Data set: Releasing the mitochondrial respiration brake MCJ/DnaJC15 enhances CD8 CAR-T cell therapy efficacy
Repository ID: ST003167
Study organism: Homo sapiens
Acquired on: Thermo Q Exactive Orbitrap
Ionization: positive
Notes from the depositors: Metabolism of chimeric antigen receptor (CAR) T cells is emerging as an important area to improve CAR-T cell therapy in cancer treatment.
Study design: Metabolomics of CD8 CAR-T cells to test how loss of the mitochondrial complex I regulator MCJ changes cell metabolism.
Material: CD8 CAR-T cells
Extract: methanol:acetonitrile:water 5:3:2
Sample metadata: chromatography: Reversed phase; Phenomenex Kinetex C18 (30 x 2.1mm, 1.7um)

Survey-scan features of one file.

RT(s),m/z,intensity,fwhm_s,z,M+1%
10,316.776,6.5e5,2,-,-
10,488.655,6.2e5,1,-,-
10,514.679,6.2e5,2,-,-
10,256.069,6.2e5,2,-,-
10,156.077,6.0e5,2,-,-
10,490.652,5.7e5,1,-,-
10,632.819,5.7e5,2,-,-
10,434.690,5.6e5,1,-,-
10,200.859,5.6e5,2,-,-
10,634.816,5.6e5,2,-,-
10,114.066,5.4e5,3,-,-
10,312.782,5.0e5,2,-,-
10,370.741,4.9e5,2,-,-
10,601.109,4.8e5,3,-,-
10,516.675,4.8e5,2,-,-
10,162.113,4.5e5,2,-,-
10,377.995,4.2e5,2,-,-
10,572.637,4.0e5,2,-,-
10,492.649,3.9e5,1,-,-
10,300.150,3.8e5,1,-,-
10,574.634,3.8e5,2,-,-
10,630.821,3.8e5,2,-,-
10,659.068,3.6e5,2,-,-
10,690.777,3.5e5,2,-,-
10,750.733,3.2e5,1,-,-
10,512.682,3.1e5,2,-,-
10,718.798,3.0e5,1,-,-
10,151.048,2.9e5,3,-,-
10,376.732,2.9e5,2,-,-
10,260.815,2.9e5,2,-,-
10,158.092,2.9e5,3,-,-
10,578.854,2.7e5,1,-,-
10,661.064,2.6e5,2,-,-
10,692.774,2.6e5,1,-,-
10,354.780,2.5e5,2,-,-
10,152.032,2.4e5,3,-,-
10,270.798,2.4e5,2,-,-
10,435.953,2.4e5,2,-,-
10,379.992,2.3e5,2,-,-
10,437.950,2.3e5,2,-,-
